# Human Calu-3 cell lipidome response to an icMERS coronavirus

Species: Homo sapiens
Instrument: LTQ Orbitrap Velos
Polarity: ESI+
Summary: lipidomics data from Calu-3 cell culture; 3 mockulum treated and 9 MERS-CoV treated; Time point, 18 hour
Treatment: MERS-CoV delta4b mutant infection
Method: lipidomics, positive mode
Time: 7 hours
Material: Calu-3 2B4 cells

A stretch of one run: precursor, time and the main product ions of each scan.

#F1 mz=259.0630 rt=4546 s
241.1628; 100 | 217.0065; 47 | 242.2052; 40 | 199.0865; 35 |
213.2356; 14 | 240.1421; 13 | 147.1829; 13 | 135.1300; 13 |
159.0735; 12 | 201.1171; 12 | 216.1428; 12 | 198.1630; 11 |
200.0876; 10 | 125.0315; 10 | 231.2227; 9 | 161.1658; 9 |
76.1006; 9 | 173.9360; 8 | 156.1550; 8 | 157.1280; 8 |
203.1970; 7 | 174.9841; 7

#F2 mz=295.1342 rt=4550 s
277.1866; 100 | 237.1601; 22 | 235.1031; 19 | 179.1286; 10 |
278.2408; 10 | 207.1352; 9 | 259.2336; 9 | 249.2233; 8 |
267.2278; 8 | 239.1331; 7 | 276.2342; 7 | 122.9975; 6 |
181.1421; 6 | 221.1649; 4 | 177.1414; 4

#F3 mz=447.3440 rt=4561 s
289.0701; 100 | 141.0249; 78 | 307.1490; 38 | 85.0393; 29 |
99.0671; 22 | 148.9212; 8 | 429.3694; 7

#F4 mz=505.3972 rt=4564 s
505.4009; 100 | 487.3907; 76 | 488.3044; 19 | 496.8408; 15 |
445.3610; 14 | 447.3041; 12 | 497.4786; 6 | 421.1563; 6 |
461.3498; 5 | 470.4582; 5 | 420.1270; 5 | 417.3206; 5 |
469.5567; 5 | 443.4186; 5 | 446.2292; 4 | 486.4953; 4 |
432.9959; 3 | 319.2130; 3 | 351.3233; 3

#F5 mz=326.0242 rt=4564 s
266.9883; 100 | 266.0049; 43 | 224.9780; 35 | 223.9775; 7 |
222.9932; 5

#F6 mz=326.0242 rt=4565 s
265.9894; 100 | 308.2372; 55 | 307.1699; 34 | 266.9531; 30 |
309.2090; 15 | 265.0513; 12 | 268.0907; 7 | 280.2011; 6 |
290.2277; 6 | 283.2383; 5 | 123.0773; 5 | 181.0792; 5 |
291.1183; 5

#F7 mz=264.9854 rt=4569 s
222.9759; 100 | 264.9857; 71 | 223.9775; 33 | 221.9920; 18 |
247.2412; 10 | 224.9780; 7 | 247.9710; 6

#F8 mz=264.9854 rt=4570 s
247.2194; 100 | 246.1661; 12 | 151.0869; 11 | 205.0696; 9 |
219.1268; 8 | 137.0107; 8 | 177.1254; 7 | 229.0598; 7 |
149.1234; 7 | 135.0762; 7 | 95.1266; 7 | 123.0430; 6 |
163.0811; 6 | 207.1501; 5 | 248.0767; 5 | 165.1350; 5 |
191.1986; 5 | 111.0736; 4 | 97.1044; 4 | 109.0797; 4

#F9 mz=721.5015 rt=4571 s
184.0727; 100 | 356.3869; 27 | 357.3914; 19 | 185.0769; 11 |
653.1180; 5 | 683.7150; 4 | 634.4554; 4 | 512.8613; 4 |
205.0382; 4 | 599.2594; 4 | 279.8405; 4 | 514.9207; 4

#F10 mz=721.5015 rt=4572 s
356.4219; 100 | 357.4156; 82 | 703.6717; 27 | 704.6312; 21 |
661.5480; 16 | 702.6825; 10 | 662.5682; 9 | 183.9594; 8 |
663.5931; 8 | 636.4254; 6 | 603.4615; 5 | 579.2873; 5 |
685.3259; 4 | 677.7056; 4

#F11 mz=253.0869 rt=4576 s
210.9976; 100 | 235.1836; 77 | 193.0202; 76 | 196.1611; 32 |
195.1470; 27 | 236.1975; 23 | 138.1513; 11 | 207.2556; 11 |
168.9816; 11 | 151.1153; 9 | 137.1818; 7 | 179.1596; 5 |
197.1031; 5 | 177.1367; 4

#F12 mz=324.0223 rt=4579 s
306.2523; 100 | 305.2823; 61 | 264.0545; 52 | 265.1323; 46 |
307.2629; 35 | 179.0341; 19 | 266.2188; 17 | 263.2303; 15 |
180.0388; 11 | 267.1862; 10 | 277.3350; 9 | 209.2433; 9 |
239.0880; 8 | 279.2624; 8 | 197.1300; 8 | 282.1190; 7 |
289.2796; 7 | 212.2059; 6 | 165.1196; 6 | 251.1951; 6 |
296.2719; 6 | 281.2402; 6

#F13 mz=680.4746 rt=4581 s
662.6279; 100 | 663.5533; 49 | 624.3378; 44 | 620.5267; 35 |
621.7596; 26 | 595.4172; 22 | 645.5904; 14 | 521.3370; 13 |
622.5700; 12 | 567.3174; 10 | 596.4841; 10 | 603.6611; 9 |
549.6590; 9 | 644.6437; 8 | 568.5445; 8 | 619.6265; 7 |
311.2571; 7 | 638.5328; 7 | 591.8524; 7 | 605.9797; 7 |
592.6498; 6 | 636.4919; 6

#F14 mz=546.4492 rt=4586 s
529.4617; 100 | 528.5223; 45 | 447.3418; 36 | 489.0888; 18 |
510.5201; 13 | 488.2407; 13 | 487.3250; 12 | 486.4394; 11 |
527.7863; 9 | 505.3937; 9 | 490.4783; 8 | 511.3899; 8 |
461.2786; 7 | 459.3676; 7 | 501.5055; 6 | 503.7401; 5 |
485.7081; 5 | 401.3846; 5

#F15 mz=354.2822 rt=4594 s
102.9941; 100 | 175.0227; 56 | 337.2145; 33 | 336.2109; 29 |
296.1006; 5 | 319.1830; 4

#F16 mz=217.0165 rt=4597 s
157.0621; 100 | 199.0277; 51 | 173.0591; 32 | 155.0570; 24 |
59.0621; 15 | 158.0610; 9 | 114.9884; 7 | 175.1395; 5 |
161.1542; 4 | 147.0269; 4

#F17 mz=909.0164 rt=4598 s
184.0727; 100 | 674.9479; 41 | 400.9953; 35 | 850.9630; 16 |
764.8591; 12 | 146.9812; 8 | 656.9380; 7 | 783.9283; 7 |
665.0483; 7 | 398.9981; 7 | 611.4743; 6 | 779.1019; 6 |
779.5316; 5 | 275.2004; 5 | 96.0077; 5

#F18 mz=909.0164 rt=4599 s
850.9957; 100 | 909.0035; 52 | 891.9005; 13 | 890.8527; 12 |
849.6249; 12 | 607.7311; 10 | 848.5278; 7 | 824.7675; 7 |
823.9498; 5 | 649.6960; 5 | 523.5552; 4 | 627.7116; 4 |
872.9014; 4 | 663.8177; 4

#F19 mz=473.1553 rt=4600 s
195.0354; 100 | 361.1555; 58 | 417.2174; 50 | 237.0815; 19 |
116.9675; 19 | 305.0934; 14 | 103.0748; 7 | 181.0829; 6 |
267.1192; 5 | 253.1412; 5 | 319.1124; 5 | 325.1624; 4 |
211.0908; 4

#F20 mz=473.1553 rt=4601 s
236.9991; 100 | 417.2457; 63 | 455.3361; 25 | 413.2801; 13 |
194.9525; 10 | 415.1823; 9 | 456.3129; 8 | 454.3939; 7

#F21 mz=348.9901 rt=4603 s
331.2457; 100 | 291.0324; 28 | 289.2019; 25 | 332.2361; 15 |
330.3293; 11 | 305.3430; 9 | 203.2442; 7 | 307.1926; 7 |
313.3366; 6 | 247.2355; 6 | 321.2784; 6 | 195.2403; 6 |
264.0682; 5 | 235.1265; 5 | 138.0874; 5 | 149.1195; 5 |
340.3928; 4 | 292.2101; 4 | 236.2163; 4

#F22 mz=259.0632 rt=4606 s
241.1687; 100 | 217.0495; 69 | 199.1959; 45 | 157.0179; 23 |
240.2050; 21 | 187.1827; 16 | 215.2016; 12 | 242.0728; 10 |
185.1441; 10 | 114.8730; 7 | 197.1248; 7 | 216.2126; 6 |
141.0887; 6 | 214.1125; 6 | 149.1295; 6 | 137.0988; 6 |
200.0807; 5 | 201.2087; 5 | 227.2410; 5 | 161.0458; 5

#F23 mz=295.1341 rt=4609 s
277.1957; 100 | 237.0758; 30 | 235.1457; 28 | 249.1769; 15 |
278.1765; 12 | 179.0453; 12 | 259.1812; 10 | 276.3267; 10 |
207.1780; 10 | 221.2002; 8 | 123.0914; 8 | 267.2486; 7 |
224.9885; 6 | 137.1452; 6 | 253.0688; 6 | 236.2201; 5 |
231.2670; 4 | 233.1720; 4 | 234.2154; 4 | 159.1098; 4

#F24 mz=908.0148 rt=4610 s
849.9194; 100 | 848.7598; 64 | 890.8758; 25 | 606.6804; 23 |
889.7792; 22 | 847.6481; 20 | 625.6292; 17 | 607.7446; 15 |
822.6903; 11 | 608.7001; 11 | 850.6897; 10 | 872.6583; 10 |
605.6700; 10 | 823.5825; 9 | 634.8618; 9 | 431.0370; 9 |
626.6867; 7 | 864.8027; 6 | 430.0788; 6 | 504.2000; 6 |
845.3849; 6 | 899.6286; 5

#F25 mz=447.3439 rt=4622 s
289.0515; 100 | 141.0045; 81 | 307.1111; 39 | 85.0492; 26 |
99.0331; 22 | 148.9421; 10 | 447.3406; 9 | 429.3638; 8

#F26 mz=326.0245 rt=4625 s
266.9886; 100 | 266.0051; 41 | 224.9783; 33 | 223.9775; 7 |
222.9932; 5

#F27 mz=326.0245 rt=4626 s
266.0009; 100 | 308.2020; 53 | 307.2086; 38 | 266.9908; 36 |
309.1303; 10 | 268.0551; 9 | 284.1599; 9 | 264.9124; 8 |
180.9519; 7 | 282.0676; 7 | 290.2246; 7 | 289.2531; 6 |
241.1052; 6 | 137.0440; 6 | 269.0897; 5 | 237.1655; 5 |
263.1690; 5 | 283.2186; 5 | 252.1188; 4

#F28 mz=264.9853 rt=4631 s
222.9759; 100 | 264.9859; 76 | 223.9776; 28 | 221.9920; 15 |
247.2412; 7

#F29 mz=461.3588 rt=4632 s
149.0228; 100 | 401.2486; 14 | 179.0263; 12 | 255.1184; 11 |
269.1333; 10 | 195.1000; 8 | 329.1911; 8 | 123.1164; 7 |
387.2047; 7 | 181.0834; 7 | 283.1250; 6 | 272.1918; 5 |
319.8336; 5 | 199.1422; 5 | 92.9127; 5 | 156.9798; 5

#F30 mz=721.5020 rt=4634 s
184.0726; 100 | 520.5784; 19 | 185.0766; 12 | 310.3466; 11 |
400.9969; 7 | 338.3781; 6 | 663.5211; 6 | 605.2131; 6 |
550.9111; 6 | 123.0405; 5 | 609.9662; 5 | 475.6626; 5 |
191.1030; 5 | 549.3096; 5 | 157.2062; 5 | 97.1145; 4 |
273.3341; 4

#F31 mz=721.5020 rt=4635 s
703.6251; 100 | 661.5224; 62 | 704.6359; 54 | 663.4937; 43 |
702.7246; 43 | 662.6545; 37 | 184.0270; 30 | 636.4747; 30 |
597.5035; 27 | 637.2755; 24 | 679.4642; 22 | 635.6329; 21 |
575.5536; 19 | 664.5919; 16 | 548.6619; 16 | 647.4880; 14 |
580.7870; 13 | 691.2220; 13 | 685.3207; 13 | 511.5012; 12 |
689.5181; 12 | 535.7261; 11

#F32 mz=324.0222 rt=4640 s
264.9861; 100 | 264.0024; 42 | 222.9758; 17

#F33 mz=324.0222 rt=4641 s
306.1840; 100 | 264.0198; 84 | 305.2028; 80 | 264.9661; 57 |
307.1314; 36 | 263.1716; 26 | 266.0001; 22 | 282.1624; 20 |
178.9666; 16 | 236.1499; 14 | 180.0894; 13 | 281.1787; 12 |
239.0119; 12 | 278.2180; 11 | 288.2089; 9 | 235.0330; 9 |
289.1466; 9 | 267.1485; 7 | 181.0642; 7 | 296.2425; 6 |
261.2987; 6 | 279.2384; 6

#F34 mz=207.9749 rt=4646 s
190.1018; 100 | 191.1379; 64 | 166.1475; 63 | 148.0586; 55 |
151.1678; 45 | 165.1358; 24 | 150.1068; 18 | 136.0997; 16 |
167.0174; 15 | 179.1734; 14 | 80.9217; 14 | 164.1311; 14 |
113.0838; 14 | 147.1757; 12 | 152.0192; 12 | 160.9707; 10 |
191.9735; 10 | 162.2011; 10 | 163.1939; 8 | 193.1103; 7 |
112.0791; 7 | 123.0317; 6

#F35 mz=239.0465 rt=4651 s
196.0390; 100 | 179.0265; 60 | 116.9675; 51 | 138.0000; 51 |
197.0401; 45 | 195.0356; 42 | 180.9944; 30 | 161.9999; 25 |
117.9708; 23 | 182.1534; 13 | 222.1846; 5 | 134.9783; 4

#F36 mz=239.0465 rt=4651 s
178.9883; 100 | 195.9953; 66 | 197.0017; 38 | 221.1294; 37 |
194.9742; 30 | 182.1584; 11 | 222.1598; 7 | 193.1447; 5

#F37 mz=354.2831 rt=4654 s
103.0411; 100 | 175.0750; 45 | 337.2608; 35 | 336.3286; 23 |
295.1734; 8 | 294.1583; 6 | 267.0507; 6 | 318.2100; 4

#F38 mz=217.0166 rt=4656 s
157.0443; 100 | 198.9748; 42 | 173.0232; 32 | 154.9790; 30 |
175.1745; 13 | 189.1613; 8 | 114.9961; 8 | 157.9863; 6 |
111.0557; 5 | 199.9251; 4 | 174.0942; 4

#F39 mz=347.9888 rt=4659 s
331.3080; 100 | 291.0077; 39 | 289.2425; 28 | 332.2219; 27 |
179.0498; 16 | 340.3798; 15 | 303.3527; 15 | 195.1810; 13 |
321.3804; 11 | 307.1353; 10 | 305.3262; 9 | 275.2697; 9 |
261.2579; 9 | 267.0742; 8 | 313.2037; 8 | 123.1003; 8 |
187.0405; 8 | 211.2173; 7 | 189.0888; 6 | 251.2733; 6 |
207.2207; 5 | 249.1454; 5

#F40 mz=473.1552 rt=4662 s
417.2180; 100 | 195.0357; 92 | 237.0826; 58 | 361.1559; 36 |
103.0748; 13 | 116.9676; 9 | 209.0819; 5 | 253.1045; 5 |
341.1615; 5 | 296.9431; 5

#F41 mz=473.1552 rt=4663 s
237.0457; 100 | 417.2635; 60 | 455.3911; 25 | 413.2030; 13 |
415.1963; 11 | 456.2957; 8 | 195.0008; 7 | 454.4326; 6 |
388.1168; 5

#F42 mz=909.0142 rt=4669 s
850.9396; 100 | 849.6485; 40 | 891.7870; 25 | 607.6087; 21 |
824.2471; 21 | 890.7379; 18 | 627.5830; 13 | 848.5713; 13 |
625.8092; 9 | 430.1257; 8 | 826.8112; 8 | 873.3890; 7 |
649.5743; 7 | 851.8829; 7 | 864.8892; 6 | 665.4325; 6 |
820.6184; 6 | 796.8209; 6 | 635.4628; 6 | 606.7297; 5 |
807.8051; 5 | 742.1696; 5

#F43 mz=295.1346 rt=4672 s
277.1925; 100 | 237.1209; 29 | 235.0867; 20 | 179.0390; 19 |
278.2811; 17 | 253.1451; 11 | 249.2354; 9 | 207.1478; 8 |
221.1346; 8 | 259.2214; 7 | 251.0195; 7 | 123.0217; 6 |
193.1021; 5 | 239.2251; 5 | 183.1451; 5 | 267.2396; 5 |
181.0838; 4 | 232.9370; 4 | 219.1491; 4 | 149.1287; 4

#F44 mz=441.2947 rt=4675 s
423.2892; 100 | 381.1941; 63 | 383.1459; 44 | 315.1255; 30 |
424.3246; 22 | 367.2695; 19 | 259.0874; 18 | 357.1833; 16 |
309.1837; 16 | 356.0988; 15 | 269.1263; 14 | 311.1607; 14 |
353.2260; 13 | 359.1435; 12 | 385.1781; 11 | 395.3436; 11 |
301.1501; 10 | 251.0712; 10 | 295.1149; 9 | 379.3766; 9 |
253.1592; 8 | 382.1715; 8

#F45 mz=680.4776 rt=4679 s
662.6412; 100 | 663.5659; 69 | 624.5095; 43 | 623.1655; 42 |
622.3394; 41 | 595.1460; 33 | 620.4983; 32 | 621.3203; 23 |
661.8929; 15 | 644.8130; 14 | 603.5750; 14 | 568.4221; 13 |
596.2502; 13 | 593.5023; 10 | 608.5656; 10 | 606.5589; 10 |
509.5951; 9 | 664.6399; 9 | 635.2556; 8 | 548.1662; 8 |
551.4791; 8 | 397.3169; 7

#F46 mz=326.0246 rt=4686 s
224.9781; 100 | 266.9859; 90 | 223.9940; 55 | 249.9732; 17 |
267.0105; 17 | 233.0351; 16 | 98.9836; 16 | 266.0050; 12 |
153.0696; 10 | 251.0462; 8 | 267.9924; 7 | 215.0248; 6 |
229.1000; 5 | 141.9955; 4

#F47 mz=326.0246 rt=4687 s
266.9608; 100 | 251.0105; 28 | 309.2735; 22 | 197.0540; 12 |
310.2726; 8 | 285.2000; 8 | 269.2185; 7 | 245.1265; 6 |
133.0449; 5 | 291.2281; 5 | 183.0681; 5 | 137.0526; 4

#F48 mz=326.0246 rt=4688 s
266.9885; 100 | 266.0050; 42 | 224.9781; 35 | 223.9774; 7 |
222.9931; 5

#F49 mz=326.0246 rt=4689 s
266.0349; 100 | 308.2232; 36 | 267.0698; 30 | 307.2603; 24 |
309.2495; 11 | 265.1246; 10 | 284.2119; 9 | 268.1575; 8 |
290.2305; 5 | 181.0601; 4

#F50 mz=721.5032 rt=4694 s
184.0726; 100 | 400.9950; 17 | 185.0767; 10 | 231.8852; 6 |
183.8024; 6 | 556.3022; 6 | 551.3799; 6 | 617.7870; 5 |
538.9521; 5 | 300.0840; 5 | 133.9104; 5 | 386.8082; 5 |
213.2394; 4

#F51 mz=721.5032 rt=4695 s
703.6175; 100 | 661.5007; 89 | 704.5348; 56 | 702.6346; 39 |
663.0306; 33 | 639.2310; 28 | 636.4004; 25 | 660.2715; 23 |
685.3010; 17 | 637.2081; 16 | 663.6385; 16 | 547.3892; 15 |
184.1043; 14 | 633.0788; 13 | 597.5670; 11 | 578.8643; 11 |
664.3464; 10 | 659.0252; 10 | 595.5413; 9 | 594.4426; 9 |
678.3901; 8 | 433.2208; 8

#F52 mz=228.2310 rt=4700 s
210.0696; 100 | 127.9950; 77 | 167.9660; 64 | 170.0873; 61 |
211.1577; 53 | 186.9079; 51 | 169.0607; 24 | 186.0410; 21 |
192.0645; 17 | 142.1741; 11 | 151.0438; 10 | 182.1629; 9 |
153.0092; 8 | 165.9820; 7 | 193.1310; 7 | 114.0274; 7 |
150.1037; 7 | 185.0055; 7 | 167.0729; 6 | 155.1205; 6 |
120.9751; 6 | 200.0390; 6

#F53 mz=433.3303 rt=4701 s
98.9836; 100 | 149.0229; 47 | 104.9918; 14 | 210.9488; 11 |
186.9941; 11 | 138.0006; 7 | 179.0265; 7 | 238.9991; 7 |
208.9537; 7 | 109.1002; 6 | 95.0847; 5 | 373.2706; 4

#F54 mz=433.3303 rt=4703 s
415.3730; 100 | 275.0672; 69 | 289.0833; 67 | 141.0501; 58 |
320.9591; 53 | 323.0237; 48 | 127.0517; 46 | 373.1209; 44 |
416.3764; 36 | 85.0402; 34 | 375.2046; 33 | 148.9748; 29 |
307.1765; 25 | 269.0045; 24 | 293.1792; 23 | 351.1121; 16 |
98.9644; 13 | 397.3685; 12 | 348.2347; 11 | 374.1872; 11 |
349.0519; 11 | 239.0873; 11

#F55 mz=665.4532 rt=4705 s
553.3333; 100 | 497.2704; 65 | 609.3958; 49 | 548.8659; 48 |
496.2673; 44 | 552.3295; 42 | 608.3875; 12 | 352.3919; 10 |
646.7294; 6 | 495.2609; 6

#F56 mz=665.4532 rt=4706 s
609.4446; 100 | 608.4672; 28 | 607.0524; 19 | 553.4376; 18 |
647.6730; 17 | 646.9705; 8 | 552.4244; 8 | 648.5435; 7 |
605.5638; 6

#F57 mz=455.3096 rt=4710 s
437.3841; 100 | 395.1724; 69 | 438.4137; 31 | 315.3349; 28 |
397.1868; 26 | 373.1619; 22 | 381.3435; 21 | 370.1230; 19 |
371.1944; 17 | 396.0911; 17 | 329.2433; 14 | 359.0372; 14 |
367.3186; 13 | 419.4490; 12 | 193.1708; 12 | 339.2618; 9 |
273.1205; 8 | 436.3892; 8 | 267.1505; 8 | 413.3441; 8 |
398.2245; 7 | 271.2488; 7

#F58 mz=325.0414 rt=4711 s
265.0328; 100 | 307.2518; 90 | 266.0298; 33 | 267.1238; 30 |
306.3470; 23 | 181.0315; 20 | 289.2313; 12 | 251.2179; 12 |
308.2283; 12 | 193.1550; 11 | 237.1611; 10 | 283.2629; 9 |
279.2541; 8 | 264.3058; 8 | 263.1906; 8 | 243.0895; 6 |
282.2058; 6 | 123.0630; 5 | 179.1875; 5 | 247.2444; 4

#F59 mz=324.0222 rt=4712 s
264.9863; 100 | 264.0025; 45 | 222.9760; 20

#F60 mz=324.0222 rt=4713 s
306.2294; 100 | 264.0516; 70 | 305.2189; 56 | 264.9854; 55 |
307.2166; 29 | 179.0177; 21 | 266.0553; 20 | 180.0460; 15 |
238.8733; 12 | 282.2148; 10 | 288.2368; 10 | 235.1302; 9 |
178.0139; 9 | 281.1060; 9 | 263.1652; 8 | 267.1348; 8 |
250.1770; 7 | 268.2314; 7 | 295.3667; 6 | 139.0329; 6 |
137.0864; 6 | 261.3135; 6

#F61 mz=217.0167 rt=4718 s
157.0569; 100 | 199.1132; 38 | 173.0531; 32 | 155.0146; 30 |
58.9821; 18 | 157.9623; 6 | 175.0710; 5 | 114.1496; 5 |
115.0459; 5 | 129.0522; 5 | 176.0018; 5 | 143.0284; 4 |
199.9257; 4

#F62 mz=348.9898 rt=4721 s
331.2618; 100 | 330.3285; 33 | 291.1671; 32 | 289.1039; 31 |
313.2686; 16 | 305.2086; 14 | 307.3058; 14 | 303.2270; 13 |
267.0743; 12 | 195.1628; 11 | 332.2946; 10 | 321.1302; 8 |
293.0927; 8 | 261.2240; 7 | 275.2862; 6 | 193.0809; 6 |
306.1531; 6 | 265.2268; 6 | 163.1767; 6 | 123.0141; 6 |
189.2330; 5 | 264.1557; 5

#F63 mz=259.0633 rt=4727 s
217.0081; 100 | 241.1729; 94 | 199.1739; 33 | 157.0580; 29 |
242.1456; 24 | 240.2430; 21 | 200.1461; 18 | 177.0639; 16 |
215.0630; 15 | 203.1147; 10 | 216.1586; 10 | 214.0518; 9 |
218.0698; 9 | 181.1452; 8 | 212.0968; 8 | 174.0747; 7 |
147.1776; 7 | 201.1710; 7 | 170.1208; 6 | 173.0793; 5 |
178.0570; 5 | 150.1908; 4
